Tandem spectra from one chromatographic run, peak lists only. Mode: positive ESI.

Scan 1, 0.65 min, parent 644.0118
149.019,178
161.013,146
176.070,198
313.074,239
340.108,150
412.844,138
432.063,194
440.857,251
481.722,142
644.008,999

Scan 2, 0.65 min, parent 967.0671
161.019,78
165.947,102
203.052,180
257.937,74
461.939,87
606.915,80
677.974,123
921.908,123
922.000,999
923.008,398

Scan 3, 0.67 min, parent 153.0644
83.013,52
106.991,66
110.067,80
121.031,87
125.058,48
128.984,55
136.042,265
136.956,53
137.963,36
153.067,999

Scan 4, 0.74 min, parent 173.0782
84.959,161
98.095,45
115.973,53
128.958,70
131.016,45
131.929,36
139.072,40
143.994,87
162.000,57
173.079,999

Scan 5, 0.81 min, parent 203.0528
84.959,282
113.966,177
118.942,578
141.958,764
143.998,161
159.968,529
163.027,172
178.996,199
181.037,208
203.055,999

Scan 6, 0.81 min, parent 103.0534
81.034,89
84.961,116
103.054,999

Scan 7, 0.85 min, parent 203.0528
84.959,833
118.942,768
136.953,214
141.958,789
142.963,283
145.063,404
159.968,659
160.987,501
163.031,376
203.053,999

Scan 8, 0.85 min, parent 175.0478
84.958,319
86.096,171
106.992,153
125.068,213
127.973,162
131.929,416
160.077,301
164.035,176
165.059,199
175.051,999

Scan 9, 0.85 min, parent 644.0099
176.982,100
289.969,88
291.984,115
297.901,100
344.997,103
372.062,85
405.972,141
514.900,124
561.878,106
644.016,999

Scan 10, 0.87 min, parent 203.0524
84.957,415
118.943,253
136.951,253
141.958,648
159.969,999
161.013,243
163.034,260
178.975,388
179.002,246
203.052,668

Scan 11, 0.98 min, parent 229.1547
82.921,109
125.080,115
130.964,124
141.958,96
142.087,233
145.980,118
152.072,121
154.933,102
166.997,130
229.156,999

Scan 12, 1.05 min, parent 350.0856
101.059,142
105.068,93
166.087,295
174.052,214
200.915,96
231.068,101
257.981,113
262.921,145
264.874,107
350.088,999

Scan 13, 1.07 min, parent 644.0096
174.052,91
248.966,101
343.991,88
347.986,86
350.090,206
368.874,83
460.500,106
480.079,96
519.872,98
644.013,999

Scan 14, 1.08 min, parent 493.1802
104.044,46
110.058,50
120.080,322
121.084,49
152.072,119
153.069,44
166.085,999
167.092,99
312.185,58
315.020,46

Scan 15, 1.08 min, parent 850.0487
213.087,96
278.947,78
357.957,78
498.982,86
524.050,92
695.972,88
807.919,178
808.007,999
808.999,96
850.042,215

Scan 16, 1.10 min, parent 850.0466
120.088,42
212.914,46
245.940,45
339.933,49
543.989,54
672.862,44
675.983,52
808.003,999
809.009,132
850.050,128

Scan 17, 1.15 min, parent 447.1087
120.077,319
140.018,764
166.087,310
182.029,633
208.040,314
271.071,999
272.074,249
273.076,295
410.250,281
447.107,572

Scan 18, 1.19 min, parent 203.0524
84.961,327
118.941,513
136.954,506
141.960,837
145.064,493
152.072,214
159.971,999
177.983,279
178.998,238
203.053,327

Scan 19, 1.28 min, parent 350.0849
153.075,28
174.053,232
175.057,30
199.023,39
231.021,40
256.929,31
264.944,38
270.140,31
307.077,34
350.087,999

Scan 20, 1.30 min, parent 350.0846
128.004,26
174.052,344
175.055,42
186.993,25
189.004,36
208.907,28
234.983,28
240.054,26
287.022,28
350.086,999

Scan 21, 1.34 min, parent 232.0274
84.961,230
85.027,305
110.061,189
123.030,119
143.997,181
152.072,999
153.073,223
189.055,122
198.987,124
232.029,753

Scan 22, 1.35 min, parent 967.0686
196.030,98
218.969,127
247.057,94
249.924,82
385.995,98
543.984,117
677.977,138
921.913,88
922.010,999
922.989,272

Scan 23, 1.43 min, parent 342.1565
110.072,999
156.076,381
165.075,202
174.053,235
185.012,132
205.094,381
254.034,202
279.120,139
296.148,149
324.146,218

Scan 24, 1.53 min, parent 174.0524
98.984,87
102.974,118
117.035,97
130.068,102
131.928,100
134.037,123
155.019,138
158.061,192
164.997,89
174.053,999

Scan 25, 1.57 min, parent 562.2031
84.044,66
118.063,127
132.078,65
146.060,177
188.038,43
188.071,771
189.076,55
205.098,999
206.100,138
427.181,43

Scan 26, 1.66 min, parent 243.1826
102.089,423
103.094,143
123.120,120
184.072,140
193.139,703
194.142,108
202.109,308
225.037,123
240.993,118
243.183,999

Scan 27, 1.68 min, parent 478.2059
189.089,27
199.073,66
201.093,61
227.107,40
302.176,577
303.109,24
303.178,102
304.179,20
476.191,60
478.208,999

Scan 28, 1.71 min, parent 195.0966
113.962,89
121.071,120
135.043,457
135.104,106
138.061,185
149.104,96
152.072,69
154.965,120
177.027,141
195.095,999

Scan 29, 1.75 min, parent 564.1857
129.102,91
148.050,314
148.088,123
176.081,955
177.083,135
388.155,999
389.158,284
390.150,275
391.150,183
564.189,833

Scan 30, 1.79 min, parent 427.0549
125.015,290
142.998,232
152.023,209
169.005,236
171.003,333
195.009,174
197.051,561
198.033,290
230.030,999
425.190,194

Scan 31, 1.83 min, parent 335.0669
133.102,61
153.092,60
230.991,60
232.007,72
289.021,64
315.109,61
319.785,67
332.929,73
333.115,179
335.069,999

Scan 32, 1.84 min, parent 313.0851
140.014,579
166.031,995
182.030,230
195.090,252
208.040,999
209.045,230
225.074,320
269.125,186
271.075,457
284.120,178

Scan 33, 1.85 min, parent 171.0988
83.085,67
84.959,101
97.063,73
100.990,44
105.047,44
115.070,52
126.087,36
149.067,49
153.995,79
171.101,999

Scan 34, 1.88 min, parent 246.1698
84.960,50
85.027,548
91.055,43
120.078,35
130.045,31
141.960,32
144.100,64
187.099,115
207.059,29
246.171,999

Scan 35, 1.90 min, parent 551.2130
115.963,94
136.077,96
250.914,104
255.102,82
259.077,79
287.100,999
288.104,193
458.738,88
526.988,158
527.498,164

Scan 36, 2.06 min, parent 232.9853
111.025,123
134.063,168
141.009,103
153.027,349
157.062,152
159.070,110
162.010,136
162.971,129
199.095,120
232.987,999

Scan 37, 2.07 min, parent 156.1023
95.089,310
109.061,205
113.963,999
115.909,205
115.965,297
128.104,227
131.977,436
139.078,537
141.032,201
156.100,816

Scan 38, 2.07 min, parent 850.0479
227.927,107
232.987,237
245.932,82
543.960,88
563.974,96
675.985,116
808.003,999
809.003,145
809.979,81
850.050,124

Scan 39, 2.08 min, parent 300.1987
123.118,473
143.093,309
145.048,236
159.064,189
193.140,563
202.108,273
216.128,168
250.156,365
272.166,155
300.202,999

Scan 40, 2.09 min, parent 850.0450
232.983,269
431.941,74
442.975,82
543.957,99
642.009,72
675.980,91
785.070,72
808.003,999
809.012,132
850.049,86

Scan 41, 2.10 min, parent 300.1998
84.081,68
85.063,59
143.095,167
159.065,85
161.035,59
193.140,250
202.111,98
216.120,102
250.155,145
300.199,999

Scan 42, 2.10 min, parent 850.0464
153.030,102
232.987,319
299.929,149
319.921,127
452.939,183
675.980,175
759.361,107
808.008,999
809.989,229
850.040,292

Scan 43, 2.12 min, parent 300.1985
159.063,421
165.101,129
193.008,120
193.139,313
202.110,215
216.123,177
243.131,141
245.148,184
250.154,253
300.196,999

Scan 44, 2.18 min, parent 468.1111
176.083,999
177.108,164
233.119,175
253.108,205
298.883,160
388.167,268
444.247,164
465.253,194
465.760,168
468.115,701

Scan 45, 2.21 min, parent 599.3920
102.085,85
115.043,57
216.123,217
298.203,127
301.075,68
479.024,55
520.209,67
522.964,75
523.789,79
599.395,999

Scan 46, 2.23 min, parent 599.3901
84.078,101
102.089,136
110.071,136
255.162,95
260.940,95
385.243,105
385.269,99
391.944,111
477.782,101
599.388,999

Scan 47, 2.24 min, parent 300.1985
102.092,192
123.115,139
145.050,58
159.065,45
193.138,675
202.107,180
206.148,45
216.123,111
250.854,35
300.200,999

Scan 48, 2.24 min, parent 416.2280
123.115,303
132.103,122
133.085,147
159.061,173
202.109,348
216.122,684
219.134,100
276.141,100
344.277,81
416.230,999

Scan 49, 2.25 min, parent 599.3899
102.088,322
120.078,213
134.064,227
157.094,213
169.134,223
192.065,227
216.123,281
402.108,227
596.925,227
599.396,999

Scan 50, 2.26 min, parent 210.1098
98.061,18
103.911,15
113.094,16
126.995,32
127.014,21
133.098,18
156.087,22
183.153,24
191.067,30
210.111,999

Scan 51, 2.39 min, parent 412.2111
104.105,215
119.133,90
128.966,106
184.074,279
185.077,144
258.106,90
276.124,110
290.704,92
321.078,104
412.212,999

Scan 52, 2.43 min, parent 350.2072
123.118,299
143.093,102
159.064,127
202.106,174
209.024,104
216.124,174
243.149,102
245.146,188
250.152,318
350.206,999

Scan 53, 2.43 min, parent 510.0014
145.066,500
196.100,466
275.031,466
302.992,477
327.208,466
367.727,588
405.125,721
451.219,999
471.184,588
494.757,566

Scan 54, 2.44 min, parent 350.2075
123.118,171
145.047,175
158.997,103
202.110,159
216.121,384
217.129,137
243.150,579
250.155,295
250.197,113
350.206,999

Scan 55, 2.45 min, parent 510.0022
132.104,762
191.076,874
218.892,562
308.821,512
390.053,562
394.181,999
421.695,537
487.261,562
494.512,512
495.253,537

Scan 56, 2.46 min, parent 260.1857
85.027,356
99.083,56
145.066,21
183.060,22
201.112,84
221.069,24
225.758,22
235.999,42
254.057,27
260.187,999

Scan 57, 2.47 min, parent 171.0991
93.069,202
109.054,101
130.007,83
143.052,85
149.942,139
150.015,85
153.086,107
163.047,88
164.999,80
171.097,999

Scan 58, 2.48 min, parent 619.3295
126.055,192
213.122,186
247.930,203
327.962,178
470.218,262
475.991,186
477.989,226
488.235,285
539.994,406
619.328,999

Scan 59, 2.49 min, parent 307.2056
102.091,196
136.022,447
138.035,211
143.007,219
146.116,155
193.140,414
202.108,214
217.988,196
238.166,361
307.207,999

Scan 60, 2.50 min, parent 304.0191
113.013,38
115.008,64
134.033,35
136.021,880
137.026,82
141.008,205
143.008,41
169.004,234
171.004,35
304.019,999

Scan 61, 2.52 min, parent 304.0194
81.035,28
136.021,605
137.039,54
141.009,108
143.009,88
169.004,159
171.007,44
195.096,50
280.900,31
304.020,999

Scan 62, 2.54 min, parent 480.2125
152.071,119
225.102,91
226.106,66
285.125,212
286.128,81
316.154,87
357.166,88
375.172,119
463.188,79
480.217,999

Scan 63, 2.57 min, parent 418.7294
86.095,999
87.100,231
110.066,347
132.100,981
133.105,448
245.190,249
353.678,172
396.150,462
416.213,178
418.724,279

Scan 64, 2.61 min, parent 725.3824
173.130,135
239.111,146
296.155,119
334.152,115
402.218,180
426.224,117
515.777,168
520.750,115
645.359,115
725.381,999

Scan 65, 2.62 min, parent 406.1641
136.051,73
164.044,54
164.084,93
165.049,42
182.055,34
192.076,143
210.089,240
251.987,20
342.985,22
406.164,999

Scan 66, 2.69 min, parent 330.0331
190.126,79
190.991,83
197.070,65
202.120,66
228.089,87
233.057,74
286.044,123
287.053,73
312.944,79
330.035,999

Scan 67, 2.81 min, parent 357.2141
123.116,125
143.094,178
145.048,47
156.101,90
159.064,153
202.106,117
216.124,377
228.122,46
250.155,773
357.214,999

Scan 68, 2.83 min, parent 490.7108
83.061,58
163.018,44
209.090,49
239.073,46
324.123,53
372.148,59
427.226,54
434.170,82
476.211,51
490.715,999

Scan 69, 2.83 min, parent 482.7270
86.098,156
110.072,196
130.062,129
170.995,121
228.103,198
235.013,131
319.161,149
376.758,154
480.204,139
482.729,999

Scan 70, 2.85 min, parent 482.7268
125.014,702
152.024,999
154.023,483
169.002,236
198.030,479
338.045,385
339.050,170
356.054,761
374.063,574
375.067,226

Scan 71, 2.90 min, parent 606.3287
86.096,167
113.027,103
159.089,134
225.176,181
270.198,181
347.693,107
405.214,129
407.253,138
597.344,159
606.325,999

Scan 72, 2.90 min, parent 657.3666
160.988,102
204.150,93
226.088,98
297.130,93
499.772,121
585.723,102
588.996,109
607.841,128
636.517,123
657.371,999

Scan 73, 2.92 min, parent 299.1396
132.080,72
183.085,86
199.093,70
201.007,63
212.160,72
228.057,79
228.157,106
245.097,74
277.010,70
299.142,999

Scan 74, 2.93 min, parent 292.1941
80.949,458
143.093,999
145.046,552
162.020,623
169.062,505
175.027,482
193.084,540
206.080,470
224.156,517
269.056,552

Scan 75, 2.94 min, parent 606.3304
159.091,359
171.114,197
218.109,181
297.170,193
396.199,262
484.241,540
559.232,262
563.317,185
601.121,185
606.330,999

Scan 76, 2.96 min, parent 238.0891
84.958,39
88.039,120
131.084,46
134.098,280
145.090,38
149.036,60
151.062,59
192.081,53
193.086,59
238.091,999

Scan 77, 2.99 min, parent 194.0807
108.079,281
118.064,106
120.042,198
138.065,344
139.002,123
146.058,169
149.061,115
152.068,178
162.056,276
194.083,999

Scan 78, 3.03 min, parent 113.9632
90.953,163
105.978,76
113.962,999

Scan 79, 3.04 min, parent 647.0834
152.026,552
198.032,600
402.090,556
404.090,500
429.098,365
598.104,578
599.105,999
600.120,604
601.107,328
647.086,410

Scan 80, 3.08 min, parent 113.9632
90.945,116
97.059,113
111.977,85
113.966,999

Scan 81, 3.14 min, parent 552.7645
110.074,217
115.958,291
248.917,222
295.197,213
321.926,305
526.495,204
526.988,999
528.541,213
543.857,208
549.533,199

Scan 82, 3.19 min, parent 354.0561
137.005,389
138.009,61
138.999,42
141.010,53
154.031,119
169.031,606
240.048,103
276.022,142
308.053,46
354.057,999

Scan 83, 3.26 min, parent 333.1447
147.069,220
190.087,238
191.077,163
212.096,153
216.099,210
227.119,350
255.114,561
301.120,999
331.221,350
333.147,954

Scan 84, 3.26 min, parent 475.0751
107.071,117
125.002,124
152.026,198
155.025,593
157.022,188
183.021,221
255.114,121
263.060,136
297.167,126
475.075,999

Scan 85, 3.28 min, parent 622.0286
120.081,229
121.083,53
166.089,257
227.926,51
267.940,64
331.957,59
351.956,52
475.993,91
540.002,89
622.028,999

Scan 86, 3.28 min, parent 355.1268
137.006,47
155.023,71
183.026,38
195.105,53
276.023,38
279.108,47
323.101,530
324.102,54
325.097,49
355.129,999

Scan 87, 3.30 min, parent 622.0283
120.079,126
166.086,55
227.929,54
269.938,43
290.923,55
393.967,62
475.991,48
539.999,40
558.024,43
622.030,999

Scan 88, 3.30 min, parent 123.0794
82.026,78
97.006,68
121.033,117
123.080,999

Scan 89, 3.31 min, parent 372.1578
143.012,91
148.051,394
148.085,122
169.004,125
171.001,84
176.083,444
198.033,98
331.210,84
370.087,679
372.160,999

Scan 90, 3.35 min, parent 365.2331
81.975,202
109.101,194
149.026,222
160.993,218
202.107,249
203.111,194
269.181,264
287.133,202
328.940,194
365.238,999

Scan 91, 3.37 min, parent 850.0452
164.923,172
175.992,163
403.023,125
425.046,125
429.945,127
523.966,137
655.986,137
808.002,999
846.990,130
850.035,217

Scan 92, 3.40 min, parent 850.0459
102.059,86
214.089,90
254.048,106
274.095,125
319.932,119
675.950,147
777.912,90
808.002,999
828.281,113
850.043,145

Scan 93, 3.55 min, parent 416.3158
158.090,49
183.099,53
203.067,47
211.123,52
225.102,133
254.116,54
272.156,45
299.140,999
300.139,200
416.318,693

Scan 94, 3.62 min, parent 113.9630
90.950,87
113.963,999

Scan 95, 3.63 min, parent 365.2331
107.087,177
211.141,168
269.193,187
302.204,197
326.013,184
329.214,393
330.217,193
347.220,999
348.232,332
365.237,332

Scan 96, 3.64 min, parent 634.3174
120.081,979
184.070,142
199.108,218
203.103,999
327.164,137
355.140,154
457.285,340
476.172,142
485.280,309
539.210,135

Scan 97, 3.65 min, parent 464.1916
112.075,36
137.057,50
143.049,64
161.056,47
175.074,56
203.071,384
204.073,66
288.160,999
289.163,128
464.194,571

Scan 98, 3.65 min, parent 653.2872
207.064,169
224.003,184
331.208,187
340.355,165
440.254,158
474.707,173
562.171,158
569.723,176
651.777,224
653.282,999

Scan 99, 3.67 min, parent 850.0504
171.112,207
188.065,104
216.097,102
246.919,122
492.223,102
563.961,104
807.996,999
809.013,138
809.985,122
850.051,128

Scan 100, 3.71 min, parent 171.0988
126.123,158
128.987,141
145.073,141
148.022,161
149.940,122
161.079,135
165.005,270
165.998,118
167.952,105
171.100,999

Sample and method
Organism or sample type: Homo sapiens
Acquired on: maXis 4G
Preparation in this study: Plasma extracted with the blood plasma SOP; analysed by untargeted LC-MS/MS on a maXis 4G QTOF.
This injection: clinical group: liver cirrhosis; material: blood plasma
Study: Nobel twin study blood plasma
